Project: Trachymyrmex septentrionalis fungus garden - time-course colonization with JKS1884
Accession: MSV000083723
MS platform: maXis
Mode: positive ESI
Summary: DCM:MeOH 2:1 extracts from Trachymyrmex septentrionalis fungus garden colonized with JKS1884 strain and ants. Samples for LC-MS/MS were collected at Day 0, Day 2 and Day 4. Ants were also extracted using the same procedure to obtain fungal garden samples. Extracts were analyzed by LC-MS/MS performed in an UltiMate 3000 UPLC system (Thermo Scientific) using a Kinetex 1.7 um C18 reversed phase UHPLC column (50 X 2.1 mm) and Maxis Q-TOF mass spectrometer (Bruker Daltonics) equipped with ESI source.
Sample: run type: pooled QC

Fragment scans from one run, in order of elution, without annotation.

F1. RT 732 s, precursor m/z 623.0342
mz;I(rel)
269.938;12.48
289.944;10.48
331.954;17.37
351.961;13.10
393.973;24.71
413.976;19.17
415.974;15.76
455.985;19.91
475.993;34.12
477.989;44.68
540.008;100.00
541.010;14.78
558.016;32.46
623.033;99.37

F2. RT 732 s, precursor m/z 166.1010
mz;I(rel)
107.063;10.68
109.080;5.10
111.085;5.18
123.057;5.18
123.097;6.07
124.093;100.00
125.092;14.48
126.074;8.09
140.084;6.96
148.090;17.40
149.074;5.91
150.064;5.10
166.103;12.13

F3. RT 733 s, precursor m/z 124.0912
mz;I(rel)
107.066;12.05
108.073;6.15
112.046;4.10
121.095;10.17
122.104;8.91
124.091;100.00

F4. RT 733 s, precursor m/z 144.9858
mz;I(rel)
103.959;13.09
105.954;5.68
121.970;100.00
122.972;19.75
123.966;26.17
129.057;5.68
131.964;5.51
133.965;4.77

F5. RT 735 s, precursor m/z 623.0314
mz;I(rel)
226.955;10.81
331.957;12.29
351.962;10.81
373.964;7.20
393.971;24.15
413.974;11.69
415.971;17.12
455.989;18.81
475.990;21.64
477.989;34.59
540.006;100.00
541.005;10.45
558.016;28.67
623.028;71.22

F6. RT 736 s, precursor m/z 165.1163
mz;I(rel)
106.052;8.72
106.073;6.70
107.067;65.77
108.061;5.65
122.075;11.23
123.082;10.02
124.091;100.00
125.074;11.63
125.092;18.98
136.086;8.97
148.055;6.22
148.090;37.79
149.086;15.43
163.103;30.54

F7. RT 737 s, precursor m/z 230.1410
mz;I(rel)
107.065;26.17
109.082;2.71
124.091;43.90
125.092;5.05
131.064;3.71
148.090;50.39
149.084;25.05
150.087;6.29
172.090;9.55
173.086;3.38
189.114;23.18
190.118;7.79
213.117;3.28
230.141;100.00

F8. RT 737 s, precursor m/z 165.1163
mz;I(rel)
107.065;43.90
108.058;7.53
108.072;9.86
108.088;5.80
110.080;5.20
122.078;13.40
123.083;13.71
124.091;100.00
125.072;7.83
125.090;11.07
148.089;21.84
149.085;6.85
163.094;20.48
165.114;7.60

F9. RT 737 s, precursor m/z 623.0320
mz;I(rel)
287.949;10.10
289.943;8.78
331.954;14.04
351.961;13.51
393.971;20.61
413.976;14.63
415.972;18.14
455.985;18.41
475.993;21.85
477.990;33.89
540.006;100.00
541.006;10.24
558.016;33.85
623.032;89.09

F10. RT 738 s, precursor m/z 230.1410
mz;I(rel)
107.066;32.37
124.091;55.57
125.096;5.26
148.090;34.96
149.085;24.82
150.088;3.51
172.091;5.69
189.115;15.72
190.116;4.24
230.141;100.00

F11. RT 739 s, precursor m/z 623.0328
mz;I(rel)
289.946;9.74
331.955;11.79
351.958;12.41
393.969;25.31
413.975;17.67
415.972;13.29
455.988;25.02
457.983;6.39
475.991;18.50
477.989;43.88
540.005;100.00
541.009;9.93
558.016;32.75
623.032;95.73

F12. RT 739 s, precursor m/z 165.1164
mz;I(rel)
105.049;5.34
107.065;28.12
118.973;5.00
119.063;5.76
123.092;5.26
124.092;100.00
125.093;4.75
136.079;4.58
147.068;6.02
149.102;5.34
163.107;12.62
163.127;6.78

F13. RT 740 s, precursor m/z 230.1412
mz;I(rel)
107.066;18.09
124.091;44.63
125.094;4.26
148.091;20.54
149.084;14.92
172.090;4.42
189.116;11.63
230.142;100.00

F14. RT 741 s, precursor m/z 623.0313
mz;I(rel)
289.942;8.40
331.954;11.53
351.959;9.04
393.970;28.70
413.976;19.59
415.971;15.04
455.987;23.65
457.981;8.82
475.997;22.97
477.987;45.79
540.006;100.00
541.007;9.96
558.015;38.01
623.031;95.01

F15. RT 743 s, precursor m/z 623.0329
mz;I(rel)
289.944;5.63
331.954;11.23
351.959;7.86
393.970;21.60
413.977;15.59
415.974;13.61
455.988;21.39
457.984;7.14
475.992;20.49
477.988;39.72
540.006;100.00
541.012;10.85
558.017;36.91
623.033;96.87

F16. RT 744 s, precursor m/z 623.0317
mz;I(rel)
289.942;6.42
331.955;10.32
351.960;7.35
393.971;21.92
413.977;15.01
415.972;12.62
455.987;18.75
457.980;9.90
475.994;23.83
477.988;37.90
540.006;100.00
541.009;10.51
558.016;30.70
623.033;96.73

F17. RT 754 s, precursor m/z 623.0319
mz;I(rel)
289.943;6.63
331.953;12.10
351.960;9.10
393.970;23.30
413.976;15.66
415.973;14.53
455.988;19.90
457.983;7.07
475.994;24.93
477.989;38.77
540.006;100.00
541.009;13.01
558.017;35.89
623.033;96.96

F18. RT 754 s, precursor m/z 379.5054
mz;I(rel)
95.093;7.79
115.962;21.94
131.976;15.58
133.975;70.56
151.985;100.00
226.890;10.83
247.929;11.46
266.909;9.58
285.966;8.95
306.988;9.22
309.953;13.70
314.815;11.10
329.954;12.45
331.223;11.64

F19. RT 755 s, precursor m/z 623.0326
mz;I(rel)
289.943;7.51
331.954;11.69
351.960;8.04
393.970;23.47
413.977;14.28
415.972;14.19
455.987;20.83
457.982;6.02
475.994;22.57
477.988;38.30
540.005;100.00
541.008;11.93
558.018;33.14
623.032;93.39

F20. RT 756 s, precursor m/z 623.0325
mz;I(rel)
289.944;9.61
331.954;12.43
351.960;10.72
393.971;26.43
413.977;15.08
415.974;15.34
455.987;23.99
457.984;8.25
475.994;24.91
477.990;40.37
540.009;100.00
541.010;10.59
558.019;35.92
623.039;79.83

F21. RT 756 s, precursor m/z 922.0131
mz;I(rel)
280.886;2.77
282.882;1.71
300.080;2.01
304.923;1.66
542.809;2.28
602.011;2.31
622.026;11.70
623.031;1.75
677.989;4.06
705.973;2.33
712.979;1.66
738.199;1.80
767.398;1.87
922.009;100.00

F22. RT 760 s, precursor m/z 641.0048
mz;I(rel)
248.905;8.90
252.943;7.67
312.882;7.91
518.698;9.39
533.354;8.78
540.006;17.92
557.788;7.79
584.426;8.28
587.834;8.16
591.241;8.28
602.021;100.00
603.023;19.03
622.035;27.93
623.027;11.37

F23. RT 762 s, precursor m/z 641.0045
mz;I(rel)
266.151;8.14
267.009;8.62
289.974;8.39
455.998;8.99
503.818;8.39
518.002;12.40
538.752;8.51
542.977;8.26
582.023;11.54
600.326;8.62
602.023;100.00
603.026;29.52
622.033;10.69
640.997;18.59

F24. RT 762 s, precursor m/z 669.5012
mz;I(rel)
540.002;12.50
582.015;4.43
602.025;11.79
622.029;100.00
623.033;11.69
650.003;4.32

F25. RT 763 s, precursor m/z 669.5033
mz;I(rel)
519.999;4.55
539.997;8.39
582.023;4.04
602.024;11.44
622.028;100.00
623.030;17.21
638.991;5.03

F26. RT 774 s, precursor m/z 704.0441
mz;I(rel)
123.078;6.92
353.957;5.17
405.948;5.08
477.992;5.54
518.042;5.17
539.993;7.10
582.030;6.64
602.022;15.87
622.018;8.30
622.069;5.63
644.012;100.00
645.016;6.09
651.529;7.65
686.000;5.81

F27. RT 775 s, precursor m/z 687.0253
mz;I(rel)
414.970;9.31
455.989;12.90
477.985;12.83
499.997;8.42
502.007;8.25
519.999;25.49
540.002;56.64
541.016;8.50
562.016;14.38
582.016;21.66
602.021;100.00
622.016;20.75
648.999;27.05
675.945;10.38

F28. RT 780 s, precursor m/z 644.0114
mz;I(rel)
312.159;6.83
434.867;7.14
455.508;9.42
478.951;8.49
488.754;8.18
518.022;7.35
519.993;8.91
540.006;13.66
575.857;8.07
582.024;14.81
602.025;60.45
603.012;11.70
618.005;8.70
644.011;100.00

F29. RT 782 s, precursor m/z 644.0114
mz;I(rel)
207.958;5.24
234.940;7.60
260.100;5.58
282.024;5.16
310.986;7.35
373.959;6.00
455.990;7.27
476.953;5.33
518.008;5.66
542.004;6.43
582.023;16.91
602.019;56.79
603.034;7.53
644.010;100.00

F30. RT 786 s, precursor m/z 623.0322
mz;I(rel)
289.942;6.48
331.953;12.33
351.960;7.72
393.970;23.43
413.976;15.44
415.973;14.47
455.987;21.38
457.982;6.84
475.993;23.93
477.988;42.85
540.005;100.00
541.007;13.48
558.017;33.86
623.032;96.61

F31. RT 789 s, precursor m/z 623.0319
mz;I(rel)
289.944;7.44
331.954;12.38
351.960;9.58
393.970;24.54
413.976;16.22
415.971;14.93
455.986;22.45
457.983;7.49
475.994;25.32
477.989;39.76
540.006;100.00
541.009;12.95
558.017;33.58
623.032;95.53

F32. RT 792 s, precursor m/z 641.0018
mz;I(rel)
160.993;10.05
402.823;6.54
403.827;7.02
455.941;6.90
455.990;9.56
477.970;7.14
488.760;7.51
518.022;7.63
540.008;6.54
602.026;100.00
603.024;10.77
641.002;28.20

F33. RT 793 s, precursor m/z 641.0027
mz;I(rel)
294.902;5.77
315.961;7.28
343.070;7.49
392.970;6.95
426.897;5.67
495.025;7.38
497.010;5.77
518.008;10.91
522.935;5.99
582.010;12.51
602.026;100.00
603.035;23.85
631.495;5.99

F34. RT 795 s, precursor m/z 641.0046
mz;I(rel)
289.972;6.08
475.962;6.37
500.798;5.23
531.168;6.46
537.491;6.27
573.964;6.37
582.003;7.98
602.021;100.00
603.031;14.93
640.996;15.78

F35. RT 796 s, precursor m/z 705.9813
mz;I(rel)
133.074;6.12
267.996;5.47
356.966;5.56
479.018;5.00
582.026;7.35
601.955;8.39
602.022;50.68
603.020;8.58
622.024;19.42
644.013;100.00
645.002;11.88
685.973;11.97
705.986;38.35

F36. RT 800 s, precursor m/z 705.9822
mz;I(rel)
331.236;5.10
455.992;4.86
533.809;5.91
535.362;4.29
540.003;5.99
540.998;4.53
562.012;4.45
602.025;33.28
622.025;21.06
644.013;100.00
645.017;10.85
685.973;7.53
703.936;5.10
705.979;54.00

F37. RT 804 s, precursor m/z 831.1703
mz;I(rel)
202.985;6.25
208.125;6.65
210.148;100.00
211.093;6.45
468.935;7.16
502.752;5.44
520.010;7.86
608.058;5.95
622.033;16.43
644.013;19.65
713.968;6.15
735.999;5.34
769.027;5.85
829.025;9.38

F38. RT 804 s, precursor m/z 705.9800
mz;I(rel)
156.003;5.27
337.208;5.55
405.144;6.37
414.899;7.54
518.013;6.63
582.008;7.64
602.021;35.64
603.022;10.73
622.025;14.90
644.011;100.00
645.030;7.73
657.995;7.28
685.984;21.28
705.980;38.09

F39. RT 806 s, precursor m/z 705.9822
mz;I(rel)
138.992;7.53
539.988;7.03
582.038;12.65
602.015;41.77
603.031;8.13
622.000;8.64
622.047;14.26
644.012;100.00
645.012;10.85
659.963;6.32
677.995;6.32
685.975;15.97
703.992;6.63
705.975;29.52

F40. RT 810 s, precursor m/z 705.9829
mz;I(rel)
312.994;6.59
314.893;7.73
316.960;6.79
477.982;7.00
518.235;7.31
541.968;6.90
582.009;9.72
602.020;56.64
620.691;7.94
622.022;12.65
623.030;6.79
644.007;100.00
685.971;16.50
705.987;60.79

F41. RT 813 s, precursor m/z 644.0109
mz;I(rel)
168.000;6.20
204.011;6.52
311.942;8.41
312.990;6.31
332.952;6.41
421.047;6.41
462.000;6.10
583.022;8.31
583.067;6.52
597.955;6.73
602.026;52.05
603.034;18.71
622.023;8.41
644.011;100.00

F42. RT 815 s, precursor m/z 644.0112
mz;I(rel)
100.027;9.50
280.046;7.03
287.954;8.26
352.933;8.16
376.946;7.95
413.927;6.82
492.760;6.61
518.000;9.61
562.015;6.92
582.007;11.68
602.024;46.58
603.021;13.84
603.055;6.71
644.012;100.00

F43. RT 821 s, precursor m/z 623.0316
mz;I(rel)
289.942;6.26
331.954;12.28
351.960;8.80
393.970;23.15
413.977;13.28
415.972;14.44
455.987;20.65
457.983;6.93
475.993;22.80
477.989;40.58
540.006;100.00
541.010;12.96
558.017;35.79
623.032;97.15

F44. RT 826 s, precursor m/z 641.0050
mz;I(rel)
237.151;5.44
238.140;5.81
290.012;5.35
399.826;4.81
491.995;4.90
518.000;9.44
582.020;13.53
595.969;4.81
602.023;100.00
603.020;15.61
603.887;4.90
